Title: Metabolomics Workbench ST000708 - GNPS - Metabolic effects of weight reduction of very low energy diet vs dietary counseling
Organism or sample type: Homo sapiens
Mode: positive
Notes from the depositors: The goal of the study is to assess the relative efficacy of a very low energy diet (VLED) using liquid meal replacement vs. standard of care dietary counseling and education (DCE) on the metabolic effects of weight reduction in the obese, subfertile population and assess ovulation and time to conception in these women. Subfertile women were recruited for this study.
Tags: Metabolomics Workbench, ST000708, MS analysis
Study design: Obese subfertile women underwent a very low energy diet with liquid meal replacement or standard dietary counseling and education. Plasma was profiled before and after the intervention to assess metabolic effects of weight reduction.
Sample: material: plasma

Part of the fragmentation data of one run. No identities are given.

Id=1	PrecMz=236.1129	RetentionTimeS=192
(87.100,10)
(98.977,15)
(158.018,6)
(159.064,100)
(180.101,20)
(183.106,10)
(194.076,11)
(219.112,11)
$$$$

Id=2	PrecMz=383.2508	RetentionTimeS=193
(323.225,100)
(383.255,40)
$$$$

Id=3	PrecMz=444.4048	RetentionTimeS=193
(100.113,7)
(309.208,9)
(310.212,26)
(323.227,27)
(324.229,100)
(384.253,20)
(427.310,5)
$$$$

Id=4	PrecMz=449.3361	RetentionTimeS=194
(59.063,17)
(104.992,4)
(315.226,8)
(367.280,100)
(367.311,4)
(389.249,16)
(389.268,26)
(449.338,22)
$$$$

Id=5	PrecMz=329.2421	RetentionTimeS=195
(57.072,1)
(62.062,5)
(63.072,1)
(80.979,1)
(98.984,24)
(157.057,1)
(174.991,8)
(175.010,1)
(176.991,5)
(183.074,1)
(250.998,9)
(252.998,16)
(270.158,2)
(311.297,1)
(311.322,3)
(312.291,16)
(329.243,100)
$$$$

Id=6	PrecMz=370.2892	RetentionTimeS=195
(324.324,3)
(325.316,7)
(325.332,5)
(325.367,3)
(329.241,50)
(370.288,100)
$$$$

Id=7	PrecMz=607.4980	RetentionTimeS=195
(323.226,100)
(547.212,3)
(547.264,5)
(607.499,53)
$$$$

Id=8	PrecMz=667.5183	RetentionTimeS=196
(309.208,23)
(323.225,19)
(327.219,1)
(383.246,6)
(415.276,1)
(607.502,17)
(607.544,1)
(665.397,2)
(667.514,100)
$$$$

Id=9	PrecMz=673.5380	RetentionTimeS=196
(329.240,100)
(367.287,14)
(613.503,45)
(673.534,87)
$$$$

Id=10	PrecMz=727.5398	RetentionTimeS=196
(309.211,13)
(323.224,11)
(383.246,5)
(443.269,17)
(607.494,16)
(667.516,100)
(727.546,4)
$$$$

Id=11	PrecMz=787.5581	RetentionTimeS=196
(184.067,4)
(184.081,4)
(309.217,36)
(309.236,6)
(383.240,4)
(383.271,9)
(401.257,20)
(443.266,81)
(607.477,11)
(607.512,4)
(667.493,8)
(667.544,21)
(705.430,6)
(705.458,14)
(727.428,3)
(727.460,31)
(727.501,24)
(727.538,32)
(727.590,9)
(770.357,3)
(787.563,100)
$$$$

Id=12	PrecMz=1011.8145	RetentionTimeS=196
(309.211,7)
(443.294,3)
(635.515,4)
(667.517,69)
(667.546,10)
(727.544,8)
(951.689,12)
(951.721,3)
(951.756,3)
(951.784,8)
(1011.812,100)
$$$$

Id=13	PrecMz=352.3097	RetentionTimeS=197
(59.051,1)
(59.062,1)
(81.073,4)
(95.084,1)
(99.061,2)
(100.038,1)
(102.077,1)
(127.084,3)
(127.096,1)
(173.117,1)
(197.127,2)
(230.193,2)
(231.933,2)
(275.266,2)
(310.174,3)
(317.285,2)
(318.285,9)
(334.177,1)
(335.301,17)
(335.319,8)
(335.333,1)
(352.311,100)
$$$$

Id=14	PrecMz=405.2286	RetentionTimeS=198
(69.048,17)
(237.235,100)
(241.034,13)
(322.986,36)
(323.209,29)
(345.081,8)
(347.241,23)
(370.303,8)
$$$$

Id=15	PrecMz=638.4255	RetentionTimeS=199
(59.063,16)
(354.197,2)
(578.192,7)
(638.424,100)
$$$$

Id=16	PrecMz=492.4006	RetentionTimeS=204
(100.112,4)
(101.115,5)
(102.128,100)
(149.024,5)
(251.045,15)
(307.109,16)
(325.214,3)
(363.169,52)
(419.234,31)
(475.295,63)
(492.403,71)
$$$$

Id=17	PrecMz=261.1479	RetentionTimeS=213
(98.977,100)
(99.978,42)
(101.012,6)
(101.948,4)
(139.005,6)
(140.000,21)
(140.964,11)
(141.005,26)
(141.035,18)
(156.990,5)
(158.998,18)
(159.030,10)
(159.907,5)
(160.005,20)
(160.038,24)
(200.939,6)
(201.008,21)
(201.023,10)
(201.059,25)
(201.102,8)
(220.087,10)
(261.150,7)
$$$$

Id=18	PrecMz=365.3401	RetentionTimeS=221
(67.057,34)
(109.103,100)
(127.085,21)
(138.031,38)
(138.955,28)
(179.087,24)
(180.078,37)
(199.016,27)
(200.971,19)
(201.039,31)
(222.132,44)
(224.156,19)
(243.021,19)
(244.980,35)
(255.180,20)
(263.304,20)
(264.128,37)
(264.200,20)
(281.197,26)
(282.140,27)
(291.283,21)
(323.219,22)
$$$$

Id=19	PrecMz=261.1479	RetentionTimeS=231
(98.976,100)
(99.980,36)
(100.016,10)
(139.008,8)
(140.004,23)
(141.006,19)
(141.040,13)
(143.040,5)
(158.997,14)
(159.033,29)
(159.970,5)
(160.001,11)
(160.035,27)
(180.978,15)
(200.059,12)
(201.001,5)
(201.052,7)
(201.060,5)
(202.114,5)
(219.058,4)
(220.064,5)
(244.158,7)
$$$$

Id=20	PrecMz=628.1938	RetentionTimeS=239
(207.032,9)
(223.063,25)
(266.998,21)
(281.050,19)
(297.083,8)
(341.017,20)
(355.069,93)
(371.101,100)
(429.088,16)
(445.120,27)
(593.155,9)
(611.161,4)
(628.194,68)
$$$$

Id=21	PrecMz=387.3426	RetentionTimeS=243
(59.063,11)
(85.068,41)
(131.084,12)
(156.067,11)
(173.129,40)
(206.942,8)
(215.031,13)
(215.139,22)
(233.044,11)
(264.984,9)
(267.263,14)
(283.009,20)
(285.283,9)
(327.078,80)
(328.084,9)
(328.188,23)
(339.317,8)
(369.338,100)
(369.372,11)
(370.134,25)
(370.254,17)
(370.351,13)
$$$$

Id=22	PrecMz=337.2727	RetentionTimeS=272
(84.080,17)
(98.974,14)
(121.100,5)
(165.068,24)
(216.942,100)
(216.957,55)
(236.133,24)
(236.144,14)
(277.116,8)
(279.095,13)
(321.318,25)
(337.268,26)
$$$$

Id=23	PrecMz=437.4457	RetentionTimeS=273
(83.087,10)
(88.113,5)
(100.113,100)
(149.021,6)
(376.292,4)
(377.291,41)
(392.289,8)
(437.450,69)
$$$$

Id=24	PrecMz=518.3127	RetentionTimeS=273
(180.977,15)
(360.325,80)
(458.284,20)
(458.306,3)
(474.246,7)
(518.314,100)
$$$$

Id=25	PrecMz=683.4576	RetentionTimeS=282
(59.063,7)
(273.224,3)
(279.111,3)
(336.170,2)
(494.408,8)
(497.800,4)
(500.430,5)
(500.457,3)
(510.182,9)
(511.195,11)
(545.280,4)
(567.253,3)
(567.273,8)
(622.302,10)
(622.341,2)
(623.179,2)
(623.295,9)
(623.318,43)
(624.424,6)
(624.447,10)
(681.325,4)
(683.463,100)
$$$$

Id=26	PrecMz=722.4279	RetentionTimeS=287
(102.129,23)
(509.186,4)
(565.246,3)
(621.310,53)
(722.426,100)
$$$$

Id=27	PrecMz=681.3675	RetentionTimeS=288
(223.052,4)
(271.206,5)
(279.114,5)
(335.177,8)
(453.121,9)
(509.185,36)
(565.247,32)
(621.309,100)
(681.372,8)
$$$$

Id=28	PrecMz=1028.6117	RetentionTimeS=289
(509.186,6)
(565.244,8)
(621.310,100)
(638.336,35)
(1028.612,12)
$$$$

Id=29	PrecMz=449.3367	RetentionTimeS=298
(59.063,68)
(273.161,5)
(449.333,100)
$$$$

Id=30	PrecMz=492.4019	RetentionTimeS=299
(102.128,100)
(149.021,5)
(251.046,5)
(307.104,6)
(363.174,20)
(419.227,8)
(475.295,17)
(475.315,3)
(492.404,55)
$$$$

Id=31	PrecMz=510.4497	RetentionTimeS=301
(59.064,4)
(88.114,100)
(184.073,8)
(379.038,6)
(390.308,5)
(423.357,5)
(435.420,5)
(450.025,5)
(450.308,20)
(469.341,3)
(475.456,7)
(493.331,7)
(493.394,7)
(493.457,13)
(493.471,3)
(493.498,13)
(510.445,87)
$$$$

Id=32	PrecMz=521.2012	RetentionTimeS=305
(88.114,5)
(147.020,13)
(159.022,4)
(305.032,7)
(312.916,6)
(361.095,17)
(417.161,100)
(521.196,60)
$$$$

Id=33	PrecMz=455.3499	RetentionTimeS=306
(413.257,18)
(413.274,15)
(414.269,100)
$$$$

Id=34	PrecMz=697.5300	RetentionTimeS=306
(514.454,26)
(620.464,2)
(638.442,48)
(697.523,100)
$$$$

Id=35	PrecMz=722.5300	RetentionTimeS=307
(102.128,8)
(184.074,19)
(184.094,1)
(621.325,1)
(662.481,4)
(704.482,1)
(720.215,5)
(722.525,100)
$$$$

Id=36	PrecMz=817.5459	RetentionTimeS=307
(163.111,5)
(179.107,7)
(219.174,25)
(346.173,1)
(364.182,5)
(470.223,7)
(503.288,1)
(526.289,9)
(576.274,6)
(582.337,1)
(582.362,2)
(632.332,14)
(670.411,2)
(688.392,33)
(744.418,1)
(744.457,12)
(800.522,12)
(813.379,1)
(817.545,100)
$$$$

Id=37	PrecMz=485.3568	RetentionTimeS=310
(88.113,2)
(172.978,6)
(184.073,3)
(214.988,3)
(216.972,2)
(260.963,2)
(321.001,6)
(321.026,2)
(364.900,1)
(364.962,3)
(365.000,5)
(365.147,2)
(365.268,14)
(365.297,4)
(381.027,3)
(425.298,8)
(425.322,2)
(425.996,6)
(450.409,2)
(468.290,4)
(468.316,2)
(485.359,100)
$$$$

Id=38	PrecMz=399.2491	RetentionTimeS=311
(129.053,3)
(173.097,3)
(174.940,2)
(180.985,5)
(198.960,6)
(199.075,19)
(214.956,4)
(255.185,3)
(256.964,27)
(256.980,5)
(295.004,3)
(296.954,3)
(299.164,29)
(338.967,79)
(339.004,4)
(339.157,2)
(381.305,8)
(381.322,8)
(382.204,4)
(399.254,100)
$$$$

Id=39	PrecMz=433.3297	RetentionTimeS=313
(57.072,9)
(71.088,19)
(85.103,13)
(99.115,2)
(127.145,5)
(141.163,6)
(149.023,39)
(151.076,8)
(167.071,6)
(275.168,9)
(275.182,2)
(289.182,15)
(293.181,2)
(307.186,2)
(350.173,1)
(415.353,4)
(433.335,100)
$$$$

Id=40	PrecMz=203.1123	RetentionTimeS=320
(82.998,100)
(101.009,72)
(101.948,32)
(102.091,27)
(102.954,3)
(103.046,3)
(120.941,13)
(128.956,7)
(141.065,8)
(142.974,16)
(143.020,14)
(143.053,86)
(143.106,8)
(146.076,6)
(161.094,31)
(161.102,4)
(161.968,35)
(162.007,4)
(170.116,9)
(185.110,22)
(203.112,40)
$$$$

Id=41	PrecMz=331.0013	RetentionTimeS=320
(80.976,7)
(91.057,19)
(92.057,10)
(98.986,100)
(149.026,17)
(150.027,13)
(174.994,10)
(176.989,39)
(206.089,7)
(226.920,3)
(252.987,7)
(253.001,39)
(254.987,5)
(254.999,18)
(314.144,30)
(331.002,69)
$$$$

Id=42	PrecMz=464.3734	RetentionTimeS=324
(74.100,100)
(85.104,9)
(98.983,8)
(147.064,11)
(149.020,6)
(149.029,10)
(167.038,3)
(207.030,17)
(223.065,7)
(342.022,35)
(343.010,96)
(391.363,5)
(404.308,43)
(404.326,95)
(419.325,43)
(429.085,5)
(431.085,24)
(447.112,40)
(447.140,15)
(447.326,38)
(447.342,54)
$$$$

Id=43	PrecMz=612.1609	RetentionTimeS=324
(207.035,15)
(223.061,30)
(267.003,10)
(269.007,6)
(281.051,92)
(297.085,50)
(299.061,10)
(355.069,100)
(356.073,4)
(373.077,9)
(595.133,25)
(612.163,85)
$$$$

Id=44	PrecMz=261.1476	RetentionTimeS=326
(54.994,7)
(98.976,100)
(99.978,21)
(99.992,5)
(140.004,28)
(140.964,13)
(141.006,23)
(141.040,8)
(158.996,12)
(159.034,16)
(159.909,4)
(160.002,10)
(160.033,21)
(177.078,11)
(200.972,11)
(201.024,10)
(201.048,4)
(201.059,18)
(201.111,7)
(219.088,8)
(220.062,7)
(220.092,13)
$$$$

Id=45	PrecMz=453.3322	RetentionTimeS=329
(149.021,2)
(187.035,16)
(333.138,1)
(435.379,4)
(453.330,100)
$$$$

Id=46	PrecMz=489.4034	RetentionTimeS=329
(59.064,27)
(360.215,3)
(431.341,6)
(489.406,100)
$$$$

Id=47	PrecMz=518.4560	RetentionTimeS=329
(88.114,27)
(431.349,19)
(438.385,3)
(518.456,100)
$$$$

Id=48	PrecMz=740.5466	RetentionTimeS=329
(88.113,17)
(184.070,17)
(185.069,6)
(551.501,3)
(599.501,13)
(625.539,10)
(730.535,44)
(731.553,4)
(732.552,15)
(740.556,100)
$$$$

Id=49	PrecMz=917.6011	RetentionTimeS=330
(163.117,7)
(203.145,6)
(217.163,9)
(219.165,15)
(219.177,30)
(469.348,6)
(469.376,23)
(470.369,30)
(470.398,5)
(471.376,22)
(519.195,17)
(524.242,5)
(524.269,30)
(575.257,21)
(631.313,13)
(631.335,7)
(687.383,23)
(770.511,26)
(832.464,6)
(900.493,18)
(900.548,9)
(917.601,100)
$$$$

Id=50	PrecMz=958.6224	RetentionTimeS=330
(59.063,2)
(220.093,1)
(752.519,19)
(752.545,5)
(800.474,14)
(800.513,11)
(958.622,100)
$$$$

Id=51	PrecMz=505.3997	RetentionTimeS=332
(59.063,100)
(470.368,19)
$$$$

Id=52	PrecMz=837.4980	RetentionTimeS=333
(547.473,2)
(569.453,9)
(652.534,7)
(693.446,15)
(752.516,72)
(793.498,2)
(837.496,100)
$$$$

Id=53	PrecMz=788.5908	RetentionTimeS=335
(184.072,15)
(601.531,4)
(602.518,7)
(603.525,35)
(730.538,100)
$$$$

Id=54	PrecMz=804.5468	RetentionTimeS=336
(184.073,11)
(353.294,1)
(413.267,15)
(414.267,15)
(414.306,1)
(450.293,1)
(619.453,1)
(620.460,1)
(621.481,2)
(744.466,1)
(745.465,4)
(804.547,100)
$$$$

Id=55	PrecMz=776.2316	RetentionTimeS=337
(207.034,2)
(223.064,6)
(266.998,7)
(281.051,14)
(297.083,5)
(341.017,14)
(355.069,33)
(371.101,32)
(389.113,1)
(415.040,2)
(429.088,18)
(445.119,20)
(502.346,1)
(503.108,12)
(519.137,4)
(616.178,1)
(617.181,3)
(741.193,15)
(776.232,100)
$$$$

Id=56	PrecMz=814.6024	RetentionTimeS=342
(184.073,11)
(756.552,100)
(814.602,24)
$$$$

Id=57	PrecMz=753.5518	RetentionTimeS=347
(100.114,1)
(184.073,9)
(184.091,1)
(542.489,2)
(570.453,6)
(666.504,6)
(667.476,7)
(668.484,2)
(668.504,1)
(694.453,3)
(704.573,3)
(725.560,6)
(726.538,5)
(726.563,1)
(726.586,8)
(727.538,4)
(727.560,1)
(753.549,100)
$$$$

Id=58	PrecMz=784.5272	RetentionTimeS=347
(184.072,79)
(185.077,15)
(186.079,8)
(219.174,100)
(584.515,6)
(643.533,16)
(667.489,6)
(725.485,5)
(725.556,7)
(726.572,26)
(766.541,17)
(767.515,5)
(767.564,7)
(782.126,5)
$$$$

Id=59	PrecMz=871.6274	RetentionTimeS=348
(88.078,6)
(88.114,72)
(184.071,17)
(184.080,9)
(502.320,19)
(666.462,18)
(716.377,11)
(725.539,51)
(725.573,17)
(756.527,21)
(756.565,29)
(766.553,17)
(784.554,37)
(784.571,100)
(784.595,24)
(811.493,36)
(811.529,66)
(841.554,6)
$$$$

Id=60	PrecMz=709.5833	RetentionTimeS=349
(184.071,3)
(185.076,2)
(186.076,1)
(496.507,2)
(520.505,1)
(526.519,10)
(650.509,22)
(709.575,100)
$$$$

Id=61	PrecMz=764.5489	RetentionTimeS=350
(184.072,21)
(579.537,2)
(706.535,53)
(725.558,2)
(756.547,2)
(764.553,100)
$$$$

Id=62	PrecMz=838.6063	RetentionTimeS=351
(651.533,10)
(652.538,16)
(653.540,100)
(780.553,8)
$$$$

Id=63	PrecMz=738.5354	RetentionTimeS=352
(184.074,12)
(311.265,4)
(337.277,2)
(597.483,43)
(623.501,2)
(623.533,1)
(721.490,2)
(736.177,3)
(738.527,100)
$$$$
